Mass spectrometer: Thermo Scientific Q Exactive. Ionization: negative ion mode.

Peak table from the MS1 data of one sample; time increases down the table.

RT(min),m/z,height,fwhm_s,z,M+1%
12.34,92.062,3.3e5,2,-,-
12.34,228.081,3.3e5,24,-,-
12.34,219.037,1.5e5,26,-,-
12.35,223.056,6.2e5,7,-,-
12.35,76.039,2.4e5,12,-,-
12.35,222.944,1.7e5,8,-,-
12.35,123.005,1.4e5,16,-,-
12.35,105.004,1.2e5,11,-,-
12.35,166.997,1.2e5,13,-,-
12.36,128.035,5.5e5,3,-,-
12.36,92.006,3.0e5,7,-,-
12.36,74.003,1.8e5,7,-,-
12.36,153.059,1.5e5,7,-,-
12.36,118.000,1.3e5,7,-,-
12.36,73.029,4.0e5,2,-,-
12.37,125.018,3.7e5,12,-,-
12.37,185.153,2.1e5,1,-,-
12.37,414.164,1.3e5,17,-,-
12.37,123.005,1.1e5,5,-,-
12.38,212.068,2.0e5,35,-,-
12.38,245.222,2.7e5,10,-,-
12.38,156.027,1.4e5,19,-,-
12.38,123.092,1.1e5,8,-,-
12.38,105.072,1.1e5,22,-,-
12.38,167.134,1.0e5,8,-,-
12.39,376.066,1.6e5,8,-,-
12.39,118.969,1.0e5,30,-,-
12.40,227.086,2.2e5,48,-,-
12.40,77.015,1.4e5,16,-,-
12.41,135.045,1.9e5,169,-,-
12.41,148.051,4.2e5,2,-,-
12.41,116.972,2.9e5,58,-,-
12.42,185.155,6.7e5,3,-,-
12.42,221.156,4.1e5,3,-,-
12.42,92.062,2.3e5,2,-,-
12.42,223.020,1.1e5,11,-,-
12.42,245.218,2.2e5,8,-,-
12.42,248.194,1.2e5,4,-,-
12.42,118.081,1.0e5,5,-,-
12.43,128.035,5.6e5,5,-,-
12.43,152.046,1.3e5,33,-,-
12.43,74.043,1.3e5,5,-,-
12.44,148.051,3.7e5,6,-,-
12.44,220.945,2.9e5,2,-,-
12.45,125.018,4.2e5,14,-,-
12.45,223.155,1.2e5,5,-,-
12.45,114.056,2.7e5,10,-,-
12.46,98.007,2.0e5,25,-,-
12.46,112.040,1.5e5,10,-,-
12.46,156.030,1.5e5,7,-,-
12.48,200.020,6.5e5,7,-,-
12.48,92.006,1.8e5,5,-,-
12.48,74.003,1.0e5,5,-,-
12.48,224.023,7.7e5,9,1,9
12.48,362.102,2.3e5,9,-,-
12.49,245.222,1.5e5,3,-,-
12.50,184.997,5.0e5,10,-,-
12.50,220.949,3.0e5,7,-,-
12.50,244.977,1.7e5,7,-,-
12.50,222.945,1.0e5,7,-,-
12.51,185.154,2.9e5,2,-,-
12.51,221.154,1.9e5,2,-,-
12.51,152.986,1.7e5,11,-,-
12.53,207.051,3.4e5,9,-,-
12.57,221.155,1.1e5,5,-,-
12.57,336.060,1.1e5,8,-,-
12.57,92.928,1.4e5,22,-,-
12.58,185.154,1.7e5,5,-,-
12.59,119.947,2.5e5,16,-,-
12.65,136.051,3.9e5,10,-,-
12.68,166.996,1.7e5,13,-,-
12.68,102.056,3.8e5,31,-,-
12.68,253.086,3.0e5,13,1,10
12.69,229.991,2.8e5,11,1,7
12.69,259.129,3.3e5,16,1,13
12.70,261.067,1.3e5,28,-,-
12.73,304.061,2.8e5,14,-,-
12.73,101.061,2.4e5,8,-,-
12.74,141.038,2.2e5,9,-,-
12.74,370.108,1.0e5,10,-,-
12.75,269.002,2.4e5,10,-,-
12.75,166.014,1.5e5,11,-,-
12.76,303.001,1.4e5,10,-,-
12.76,491.093,1.1e5,6,-,-
12.76,94.030,3.7e5,12,1,7
12.76,513.075,1.0e5,7,-,-
12.79,330.020,2.5e5,10,-,-
12.79,327.046,1.7e5,9,-,-
12.81,101.061,2.2e5,23,-,-
12.82,265.083,7.9e5,8,-,-
12.82,320.073,1.3e5,10,1,17
12.86,254.015,1.6e5,35,-,-
12.86,208.934,1.3e5,23,-,-
12.86,356.171,1.1e5,53,-,-
12.86,266.086,1.1e5,8,-,-
12.87,159.030,7.2e5,10,1,7
12.87,290.088,1.6e5,9,1,12
12.88,76.970,1.2e5,81,-,-
12.88,390.134,1.0e5,10,-,-
12.89,235.953,4.6e5,26,-,-
12.92,250.981,1.2e5,24,-,-
12.93,161.045,4.2e5,9,1,7
12.95,114.964,1.6e5,3,-,-
12.97,348.087,7.2e5,9,-,-
12.97,309.040,2.8e5,10,-,-
12.97,376.066,1.8e5,8,-,-
12.98,172.958,1.1e5,57,-,-
13.00,362.102,1.5e5,7,1,11
13.00,140.963,1.1e5,12,-,-
13.00,243.092,1.0e5,8,-,-
13.04,99.006,2.5e5,63,-,-
13.04,114.965,1.8e5,6,-,-
13.07,224.023,4.5e5,9,-,-
13.07,192.990,1.5e5,14,-,-
13.07,190.015,1.4e5,22,-,-
13.10,278.000,4.6e5,43,-,-
13.10,253.086,3.9e5,9,-,-
13.10,320.047,2.4e5,40,-,-
13.10,140.964,1.1e5,30,-,-
13.13,152.986,1.8e5,11,-,-
13.16,134.894,6.2e5,60,-,-
13.16,145.069,3.1e5,9,-,-
13.16,136.891,1.8e5,59,-,-
13.16,166.996,1.8e5,9,-,-
13.18,229.991,4.1e5,10,-,-
13.18,269.002,2.3e5,8,-,-
13.18,273.052,2.3e5,8,-,-
13.18,227.936,1.4e5,10,-,-
13.22,145.071,3.1e5,8,-,-
13.22,202.072,2.5e5,9,-,-
13.22,144.960,2.4e5,9,-,-
13.22,101.061,1.7e5,57,-,-
13.22,159.066,1.4e5,13,-,-
13.25,118.011,2.8e5,15,-,-
13.25,277.049,1.7e5,11,-,-
13.25,141.071,1.2e5,27,-,-
13.25,151.018,1.2e5,21,-,-
13.27,249.052,2.1e5,9,-,-
13.27,245.114,1.9e5,16,-,-
13.27,153.981,1.9e5,11,-,-
13.27,125.900,1.1e5,7,-,-
13.27,194.964,1.1e5,20,-,-
13.27,187.061,1.0e5,16,-,-
13.28,234.062,1.4e5,7,-,-
13.30,83.025,7.6e5,74,-,-
13.30,119.976,4.5e5,25,-,-
13.30,201.071,2.6e5,25,-,-
13.30,280.028,2.3e5,25,-,-
13.30,398.123,1.8e5,17,1,17
13.30,165.040,1.7e5,32,-,-
13.30,119.048,1.4e5,17,-,-
13.30,188.138,1.1e5,7,-,-
13.30,99.045,1.1e5,11,-,-
13.30,301.129,1.1e5,20,-,-
13.32,203.028,8.2e5,11,1,4
13.32,200.054,7.3e5,17,1,9
13.32,259.091,6.4e5,11,1,9
13.32,304.134,2.8e5,12,-,-
13.32,86.025,2.4e5,25,-,-
13.32,292.016,1.9e5,12,-,-
13.32,122.033,1.8e5,109,-,-
13.32,176.009,1.6e5,14,-,-
13.32,122.975,1.5e5,27,-,-
13.32,374.093,1.4e5,12,-,-
13.32,237.109,1.3e5,11,-,-
13.32,334.063,1.3e5,11,-,-
13.32,260.062,1.2e5,16,-,-
13.32,141.069,1.1e5,22,-,-
13.32,156.001,1.1e5,105,-,-
13.34,100.040,2.0e5,40,-,-
13.34,114.936,1.8e5,52,-,-
13.34,231.087,1.1e5,14,-,-
13.37,123.902,3.4e5,34,-,-
13.37,302.045,2.9e5,20,1,13
13.37,116.928,1.8e5,33,-,-
13.37,125.900,1.1e5,13,-,-
13.40,115.040,6.5e5,88,1,7
13.40,132.868,6.0e5,11,-,-
13.40,118.009,5.5e5,14,-,-
13.40,145.050,3.8e5,11,-,-
13.40,134.865,3.8e5,10,-,-
13.40,231.098,3.4e5,10,1,9
13.40,273.052,2.9e5,8,-,-
13.40,148.991,2.0e5,8,-,-
13.40,224.803,2.0e5,11,-,-
13.40,136.863,1.6e5,11,-,-
13.40,207.080,1.5e5,10,-,-
13.40,226.801,1.1e5,11,-,-
13.43,118.093,3.3e5,22,-,-
13.43,202.072,3.0e5,9,-,-
13.43,308.098,2.2e5,15,1,25
13.43,135.030,1.6e5,34,-,-
13.45,92.975,3.4e5,72,-,-
13.45,140.963,1.2e5,27,-,-
13.45,207.073,1.2e5,14,-,-
13.45,331.071,1.1e5,10,-,-
13.45,362.102,1.0e5,11,-,-
13.47,170.046,4.1e5,6,-,-
13.47,202.026,2.1e5,59,-,-
13.47,230.039,1.7e5,6,-,-
13.47,286.102,1.5e5,6,-,-
13.47,171.066,1.3e5,17,-,-
13.47,195.077,1.2e5,16,-,-
13.47,100.077,1.1e5,5,-,-
13.47,378.134,1.0e5,11,-,-
13.49,191.019,2.0e5,42,-,-
13.49,259.057,1.7e5,14,-,-
13.49,290.124,1.6e5,12,-,-
13.49,316.140,1.2e5,13,-,-
13.49,208.057,1.2e5,9,-,-
13.49,275.113,1.1e5,13,-,-
13.49,189.088,1.1e5,12,-,-
13.49,173.045,1.1e5,21,-,-
13.51,256.082,6.2e5,8,1,13
13.51,250.992,4.9e5,5,-,-
13.51,288.109,4.7e5,11,1,14
13.51,130.998,3.8e5,18,-,-
13.51,227.065,3.5e5,12,-,-
13.51,99.009,3.1e5,9,-,-
13.51,313.113,2.0e5,8,-,-
13.51,138.970,1.5e5,9,-,-
13.51,410.563,1.4e5,8,2,34
13.51,302.124,1.2e5,6,-,-
13.51,167.043,1.0e5,9,-,-
13.51,191.056,1.0e5,19,-,-
13.52,784.149,8.2e5,8,1,33
13.52,347.102,3.5e5,11,1,13
13.52,336.050,2.3e5,9,-,-
13.52,174.040,2.3e5,8,-,-
13.52,355.018,1.9e5,5,-,-
13.52,94.972,1.4e5,61,-,-
13.52,85.029,1.4e5,22,-,-
13.52,193.065,1.2e5,9,-,-
13.55,555.977,6.5e5,7,1,29
13.55,145.005,3.8e5,14,-,-
13.55,367.056,3.8e5,7,-,-
13.55,74.004,2.8e5,9,-,-
13.55,471.082,2.7e5,7,-,-
13.55,260.058,2.6e5,7,-,-
13.55,103.040,2.3e5,23,-,-
13.55,74.045,2.3e5,14,-,-
13.55,231.062,1.8e5,7,-,-
13.55,116.978,1.7e5,8,-,-
13.55,324.050,1.6e5,9,-,-
13.55,116.035,1.3e5,43,-,-
13.55,156.027,1.3e5,12,-,-
13.55,260.070,1.2e5,10,-,-
13.55,314.097,1.1e5,7,-,-
13.55,457.069,1.1e5,6,-,-
13.58,71.013,8.1e5,7,-,-
13.58,72.993,5.0e5,7,-,-
13.58,664.116,4.8e5,9,1,26
13.58,166.082,3.7e5,13,-,-
13.58,75.028,3.7e5,15,-,-
13.58,177.040,2.7e5,17,-,-
13.58,165.944,2.4e5,11,-,-
13.58,235.991,2.4e5,14,-,-
13.58,111.020,2.0e5,86,-,-
13.58,286.050,1.6e5,11,-,-
13.58,258.073,1.5e5,9,-,-
13.58,122.067,1.1e5,8,-,-
13.58,167.011,1.1e5,10,-,-
13.58,291.131,1.0e5,10,-,-
13.60,236.987,7.6e5,14,-,-
13.60,438.082,4.0e5,10,1,14
13.60,146.058,3.3e5,7,-,-
13.60,101.072,2.1e5,12,-,-
13.60,249.055,2.0e5,11,-,-
13.60,125.035,1.7e5,12,-,-
13.60,459.085,1.5e5,8,-,-
13.60,205.071,1.4e5,10,-,-
13.60,229.012,1.3e5,6,-,-
13.63,145.117,5.0e5,10,-,-
13.63,337.058,4.3e5,13,-,-
13.63,394.135,3.2e5,10,-,-
13.63,279.034,3.2e5,16,-,-
13.63,262.093,2.7e5,11,-,-
13.63,808.117,2.0e5,10,-,-
13.63,336.061,1.5e5,8,-,-
13.63,920.240,1.2e5,6,-,-
13.63,218.103,1.2e5,24,-,-
13.66,386.033,8.1e5,8,1,14
13.66,244.113,8.0e5,63,-,-
13.66,146.101,8.0e5,10,-,-
13.66,274.025,4.0e5,8,-,-
13.66,635.142,3.2e5,10,-,-
13.66,104.069,2.6e5,20,-,-
13.66,383.114,2.3e5,10,-,-
13.66,382.100,2.3e5,8,-,-
13.66,267.072,1.9e5,11,-,-
13.66,199.055,1.8e5,10,-,-
13.66,611.144,1.8e5,13,1,18
13.66,115.042,1.7e5,15,-,-
13.66,595.203,1.7e5,8,-,-
13.66,386.969,1.6e5,7,-,-
13.66,335.042,1.6e5,8,-,-
13.66,353.017,1.6e5,7,-,-
13.66,233.086,1.2e5,8,-,-
13.66,128.081,1.1e5,11,-,-
13.66,143.046,1.1e5,8,-,-
13.66,102.088,1.0e5,10,-,-
13.66,440.097,1.0e5,7,-,-
13.68,288.066,4.4e5,8,-,-
13.68,521.132,3.7e5,8,-,-
13.68,147.042,3.3e5,10,-,-
13.68,168.027,3.1e5,13,-,-
13.68,104.001,3.1e5,13,-,-
13.68,403.148,2.8e5,10,-,-
13.68,254.078,2.7e5,8,-,-
13.68,245.046,2.6e5,10,-,-
13.68,766.106,2.5e5,8,-,-
13.68,290.982,2.3e5,7,-,-
13.68,228.049,2.1e5,8,-,-
13.68,74.004,2.0e5,24,-,-
13.68,306.908,1.7e5,10,-,-
13.68,280.012,1.5e5,10,-,-
13.68,315.080,1.5e5,7,-,-
13.68,106.039,1.5e5,20,-,-
13.68,455.097,1.5e5,8,-,-
13.68,186.038,1.3e5,20,-,-
13.68,228.099,1.3e5,10,-,-
13.68,113.024,1.3e5,32,-,-
13.68,210.088,1.2e5,10,-,-
13.68,267.035,1.2e5,8,-,-
13.68,289.177,1.1e5,11,-,-
13.71,72.993,7.6e5,10,-,-
13.71,651.115,2.6e5,7,-,-
13.71,129.067,2.5e5,10,-,-
13.71,563.178,1.8e5,10,-,-
13.71,264.966,1.2e5,5,-,-
13.71,136.021,1.2e5,13,-,-
13.74,276.108,2.4e5,11,-,-
13.74,331.055,2.3e5,7,-,-
13.74,563.123,2.1e5,8,-,-
13.74,88.988,1.8e5,8,-,-
13.74,491.085,1.7e5,7,-,-
13.77,244.022,5.5e5,10,-,-
13.77,289.044,1.7e5,6,-,-
13.77,361.138,1.3e5,10,-,-
13.77,292.072,1.2e5,11,-,-
13.77,245.114,1.1e5,8,-,-
13.77,175.036,1.0e5,8,-,-
13.79,184.001,7.6e5,10,-,-
13.79,440.132,6.6e5,10,-,-
13.79,142.051,1.6e5,11,-,-
13.79,145.050,1.6e5,10,-,-
13.79,114.019,1.4e5,16,-,-
13.82,72.009,7.8e5,7,-,-
13.82,304.115,7.1e5,13,1,14
13.82,198.017,5.6e5,8,-,-
13.82,281.978,5.5e5,11,-,-
13.82,381.988,5.1e5,18,1,11
13.82,414.093,4.5e5,8,-,-
13.82,130.051,3.7e5,16,-,-
13.82,93.045,3.3e5,5,-,-
13.82,336.050,2.3e5,11,-,-
13.82,401.528,2.0e5,8,-,-
13.82,335.065,1.6e5,6,-,-
13.82,470.142,1.5e5,8,-,-
13.82,379.955,1.5e5,15,-,-
13.82,136.088,1.4e5,6,-,-
13.82,180.078,1.3e5,6,-,-
13.82,152.995,1.0e5,10,-,-
13.84,120.012,5.8e5,15,-,-
13.84,281.107,5.4e5,13,1,13
13.84,247.033,5.3e5,8,-,-
13.84,112.937,3.9e5,8,-,-
13.84,442.009,3.5e5,15,1,15
13.84,110.072,3.2e5,19,-,-
13.84,230.007,3.1e5,13,-,-
13.84,353.077,2.9e5,8,-,-
13.84,261.049,2.6e5,8,-,-
13.84,410.002,2.5e5,8,-,-
13.84,155.059,2.4e5,7,-,-
13.84,137.035,2.4e5,10,-,-
13.84,204.986,2.3e5,7,-,-
13.84,295.994,2.1e5,8,-,-
13.84,297.060,2.0e5,7,-,-
13.84,169.986,1.8e5,15,-,-
13.84,337.945,1.7e5,15,-,-
13.84,118.010,1.5e5,7,-,-
13.84,203.067,1.4e5,10,-,-
13.84,317.087,1.4e5,7,-,-
13.84,158.924,1.4e5,11,-,-
13.84,258.038,1.4e5,11,-,-
13.84,145.098,1.3e5,10,-,-
13.84,203.991,1.3e5,8,-,-
13.84,391.032,1.2e5,8,-,-
13.84,132.079,1.2e5,11,-,-
13.84,310.021,1.2e5,10,-,-
13.84,342.016,1.1e5,8,-,-
13.84,247.093,1.1e5,13,-,-
13.88,134.047,5.4e5,98,-,-
13.88,224.165,4.6e5,21,-,-
13.88,243.038,3.4e5,18,-,-
13.88,479.965,2.5e5,13,-,-
13.88,154.123,1.6e5,16,-,-
13.90,110.985,7.7e5,12,-,-
13.90,302.533,4.2e5,11,-,-
13.90,370.042,4.0e5,10,-,-
